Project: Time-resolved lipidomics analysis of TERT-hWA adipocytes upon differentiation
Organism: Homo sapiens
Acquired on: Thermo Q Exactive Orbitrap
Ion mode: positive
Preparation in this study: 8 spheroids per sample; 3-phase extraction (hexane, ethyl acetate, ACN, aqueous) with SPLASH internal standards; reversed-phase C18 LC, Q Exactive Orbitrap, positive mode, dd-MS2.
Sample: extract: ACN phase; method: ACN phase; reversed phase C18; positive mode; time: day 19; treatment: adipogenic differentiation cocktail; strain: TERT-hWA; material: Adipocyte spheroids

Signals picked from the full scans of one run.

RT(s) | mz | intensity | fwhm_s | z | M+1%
204 | 273.2212 | 4.2e4 | 32 | - | -
204 | 355.2819 | 3.9e4 | 54 | - | -
204 | 318.1663 | 2.7e4 | 145 | - | -
204 | 280.2485 | 2.6e4 | 14 | - | -
204 | 430.2653 | 2.6e4 | 30 | - | -
204 | 380.3171 | 2.5e4 | 32 | - | -
204 | 394.2594 | 2.3e4 | 51 | - | -
207 | 356.3162 | 4.8e4 | 32 | - | -
207 | 273.1389 | 2.8e4 | 110 | - | -
207 | 252.1813 | 2.5e4 | 81 | - | -
210 | 509.3350 | 1.7e5 | 11 | - | -
210 | 486.3463 | 1.4e5 | 11 | - | -
210 | 472.3639 | 1.4e5 | 14 | - | -
210 | 531.3169 | 1.0e5 | 19 | - | -
210 | 422.2906 | 6.1e4 | 164 | - | -
210 | 466.4110 | 5.9e4 | 54 | - | -
210 | 276.1194 | 4.6e4 | 527 | - | -
210 | 261.2217 | 3.1e4 | 94 | - | -
210 | 420.2602 | 2.8e4 | 59 | - | -
210 | 347.3161 | 2.1e4 | 16 | - | -
213 | 328.3577 | 1.5e5 | 179 | - | -
213 | 420.3326 | 1.5e5 | 11 | - | -
213 | 381.2039 | 1.2e5 | 11 | - | -
213 | 448.3640 | 5.5e4 | 14 | - | -
213 | 292.2123 | 2.6e4 | 83 | - | -
213 | 392.2646 | 2.5e4 | 14 | - | -
215 | 636.4242 | 8.2e4 | 22 | 1 | 39
215 | 377.3265 | 5.8e4 | 84 | - | -
215 | 614.3324 | 5.2e4 | 14 | - | -
215 | 332.2435 | 3.0e4 | 56 | - | -
218 | 659.2880 | 1.1e5 | 11 | - | -
218 | 422.3847 | 1.1e5 | 105 | 1 | 23
218 | 429.2618 | 8.4e4 | 131 | - | -
218 | 508.8576 | 6.6e4 | 356 | - | -
218 | 411.1725 | 5.1e4 | 89 | - | -
218 | 346.2955 | 3.8e4 | 30 | - | -
218 | 358.2954 | 3.0e4 | 19 | - | -
218 | 328.2486 | 2.0e4 | 24 | - | -
221 | 389.2689 | 2.8e4 | 16 | - | -
221 | 313.2365 | 2.6e4 | 43 | - | -
223 | 428.3378 | 1.1e5 | 11 | - | -
223 | 456.2306 | 9.6e4 | 142 | 1 | 32
223 | 285.0638 | 2.6e4 | 35 | - | -
223 | 514.8150 | 1.9e4 | 13 | - | -
226 | 378.3346 | 2.4e4 | 11 | - | -
229 | 480.3453 | 1.6e5 | 16 | 1 | 31
229 | 393.2612 | 4.4e4 | 19 | - | -
229 | 331.2237 | 3.0e4 | 78 | - | -
231 | 716.5527 | 1.2e5 | 13 | - | -
237 | 312.3628 | 1.7e5 | 129 | 1 | 27
237 | 672.5265 | 1.7e5 | 14 | - | -
237 | 482.3613 | 1.2e5 | 16 | - | -
237 | 524.3758 | 8.7e4 | 8 | - | -
237 | 430.8412 | 5.5e4 | 255 | - | -
237 | 251.0005 | 2.6e4 | 51 | - | -
237 | 295.1522 | 2.5e4 | 27 | - | -
237 | 393.2868 | 2.1e4 | 24 | - | -
240 | 446.3478 | 1.6e5 | 8 | - | -
240 | 460.3634 | 1.6e5 | 8 | - | -
240 | 464.3137 | 1.1e5 | 11 | - | -
240 | 384.3113 | 9.1e4 | 11 | - | -
240 | 374.8395 | 5.4e4 | 311 | - | -
240 | 492.8851 | 5.4e4 | 340 | - | -
240 | 416.8131 | 5.2e4 | 442 | - | -
240 | 428.8390 | 4.4e4 | 297 | - | -
240 | 329.3611 | 3.9e4 | 116 | - | -
240 | 280.2123 | 3.7e4 | 258 | - | -
240 | 442.8277 | 3.7e4 | 206 | - | -
240 | 566.8151 | 3.6e4 | 97 | - | -
240 | 288.2536 | 3.4e4 | 35 | - | -
240 | 604.7905 | 2.8e4 | 14 | - | -
240 | 323.1901 | 2.6e4 | 22 | - | -
242 | 373.2381 | 1.2e5 | 11 | - | -
242 | 733.5192 | 1.1e5 | 11 | 2 | 91
242 | 478.4397 | 6.0e4 | 11 | - | -
242 | 508.3778 | 5.5e4 | 16 | - | -
242 | 275.2374 | 4.0e4 | 46 | - | -
242 | 462.1474 | 3.5e4 | 169 | - | -
242 | 320.2798 | 3.3e4 | 40 | - | -
242 | 269.1750 | 3.1e4 | 43 | - | -
242 | 644.8328 | 3.0e4 | 121 | - | -
242 | 280.0971 | 2.9e4 | 35 | - | -
242 | 295.9570 | 2.9e4 | 164 | - | -
242 | 372.3479 | 2.8e4 | 22 | - | -
242 | 311.2949 | 2.7e4 | 49 | - | -
242 | 622.7731 | 2.4e4 | 32 | - | -
242 | 260.1497 | 2.3e4 | 32 | - | -
245 | 447.2491 | 1.3e5 | 11 | - | -
245 | 425.2672 | 1.0e5 | 11 | - | -
245 | 299.2584 | 6.0e4 | 19 | - | -
245 | 576.8450 | 4.2e4 | 238 | - | -
245 | 375.0669 | 3.1e4 | 148 | - | -
245 | 276.1810 | 2.7e4 | 56 | - | -
245 | 332.9159 | 2.4e4 | 30 | - | -
248 | 650.4403 | 1.3e5 | 22 | - | -
248 | 440.8699 | 8.6e4 | 289 | - | -
248 | 480.3538 | 5.5e4 | 334 | - | -
248 | 536.8033 | 3.0e4 | 62 | - | -
248 | 328.2851 | 2.6e4 | 38 | - | -
253 | 349.2374 | 3.6e4 | 48 | - | -
256 | 389.2093 | 1.6e5 | 19 | 1 | 34
256 | 385.1543 | 2.2e4 | 11 | - | -
258 | 428.3743 | 3.3e4 | 11 | - | -
258 | 378.3348 | 3.1e4 | 35 | - | -
261 | 574.3751 | 1.0e5 | 8 | - | -
261 | 354.3369 | 6.1e4 | 13 | - | -
261 | 376.3190 | 5.9e4 | 11 | - | -
261 | 399.3947 | 5.5e4 | 13 | - | -
261 | 504.3701 | 4.7e4 | 13 | - | -
261 | 299.1470 | 2.5e4 | 19 | - | -
264 | 371.1016 | 7.9e4 | 16 | - | -
264 | 330.3006 | 6.4e4 | 84 | - | -
264 | 356.3529 | 5.1e4 | 204 | - | -
264 | 335.2559 | 3.5e4 | 73 | - | -
264 | 408.2605 | 2.9e4 | 35 | - | -
264 | 404.8202 | 2.5e4 | 32 | - | -
264 | 370.3686 | 2.5e4 | 35 | - | -
267 | 358.3320 | 9.6e4 | 75 | - | -
267 | 427.3900 | 5.3e4 | 11 | - | -
267 | 352.2335 | 4.4e4 | 108 | - | -
267 | 422.3043 | 3.2e4 | 35 | - | -
267 | 268.1547 | 3.0e4 | 67 | - | -
267 | 420.2604 | 2.6e4 | 35 | - | -
267 | 372.3477 | 2.4e4 | 16 | - | -
267 | 323.1905 | 2.4e4 | 19 | - | -
267 | 318.1664 | 2.2e4 | 16 | - | -
269 | 605.3847 | 1.8e5 | 11 | - | -
269 | 485.3270 | 1.6e5 | 11 | - | -
269 | 441.3006 | 9.4e4 | 11 | - | -
269 | 651.4444 | 6.4e4 | 30 | - | -
269 | 486.3588 | 4.8e4 | 54 | - | -
269 | 401.4108 | 3.3e4 | 73 | - | -
269 | 304.1758 | 3.1e4 | 67 | - | -
269 | 308.2072 | 3.0e4 | 32 | - | -
269 | 336.2385 | 2.8e4 | 24 | - | -
269 | 331.2027 | 2.5e4 | 37 | - | -
269 | 253.2162 | 2.4e4 | 32 | - | -
272 | 488.3744 | 5.0e4 | 48 | - | -
272 | 314.2328 | 2.4e4 | 37 | - | -
275 | 1008.7425 | 1.1e5 | 11 | - | -
275 | 391.3422 | 4.7e4 | 70 | - | -
275 | 604.7910 | 3.1e4 | 21 | - | -
275 | 330.2641 | 2.6e4 | 46 | - | -
275 | 480.1582 | 2.6e4 | 29 | - | -
275 | 432.7989 | 2.6e4 | 29 | - | -
277 | 425.3058 | 8.0e4 | 8 | - | -
277 | 550.3880 | 7.4e4 | 19 | - | -
277 | 484.8011 | 4.8e4 | 402 | - | -
277 | 470.8126 | 2.8e4 | 75 | - | -
277 | 309.2041 | 2.2e4 | 16 | - | -
280 | 392.3739 | 1.7e5 | 48 | 1 | 24
280 | 546.3544 | 1.6e5 | 19 | 1 | 33
280 | 964.7155 | 1.3e5 | 11 | - | -
280 | 552.4037 | 8.9e4 | 19 | - | -
280 | 538.8005 | 2.8e4 | 35 | - | -
280 | 332.2434 | 2.6e4 | 46 | - | -
282 | 347.3160 | 8.8e4 | 16 | - | -
282 | 292.8638 | 5.5e4 | 455 | - | -
282 | 334.2953 | 3.1e4 | 70 | - | -
282 | 486.7979 | 3.1e4 | 83 | - | -
282 | 258.1704 | 3.1e4 | 145 | - | -
285 | 353.2666 | 8.1e4 | 11 | - | -
288 | 389.2094 | 1.6e5 | 11 | - | -
288 | 386.3267 | 1.2e5 | 11 | - | -
288 | 494.4069 | 3.1e4 | 14 | - | -
288 | 427.2458 | 3.1e4 | 21 | - | -
288 | 252.1811 | 2.7e4 | 19 | - | -
288 | 328.2484 | 2.7e4 | 37 | - | -
288 | 606.7879 | 2.3e4 | 35 | - | -
291 | 348.3476 | 1.7e5 | 35 | 1 | 21
291 | 303.2897 | 1.7e5 | 16 | - | -
291 | 325.2716 | 6.8e4 | 19 | - | -
291 | 896.7971 | 3.8e4 | 61 | - | -
291 | 480.3894 | 3.6e4 | 24 | - | -
291 | 360.2385 | 3.0e4 | 81 | - | -
293 | 353.2483 | 1.4e5 | 11 | - | -
293 | 358.8543 | 1.4e5 | 497 | - | -
293 | 390.1961 | 1.1e5 | 11 | - | -
293 | 813.5742 | 9.5e4 | 11 | - | -
293 | 385.2355 | 8.5e4 | 94 | - | -
293 | 406.2445 | 3.2e4 | 97 | - | -
293 | 278.2693 | 3.0e4 | 45 | - | -
296 | 548.3947 | 9.4e4 | 11 | - | -
296 | 450.3798 | 5.5e4 | 48 | - | -
296 | 444.3689 | 4.9e4 | 11 | - | -
296 | 314.3057 | 3.3e4 | 24 | - | -
296 | 834.7661 | 3.3e4 | 29 | - | -
299 | 769.5476 | 1.8e5 | 11 | 2 | 74
299 | 429.4058 | 1.7e5 | 86 | - | -
299 | 437.2675 | 1.4e5 | 16 | - | -
299 | 363.2533 | 1.4e5 | 129 | - | -
299 | 533.7186 | 1.2e5 | 11 | - | -
299 | 416.3375 | 9.1e4 | 13 | - | -
299 | 407.3334 | 4.6e4 | 86 | - | -
299 | 329.1576 | 3.2e4 | 46 | - | -
299 | 265.1800 | 2.8e4 | 40 | - | -
299 | 283.2263 | 2.7e4 | 19 | - | -
301 | 519.3774 | 1.1e5 | 11 | - | -
301 | 651.8673 | 2.4e4 | 21 | - | -
304 | 334.2952 | 3.5e4 | 19 | - | -
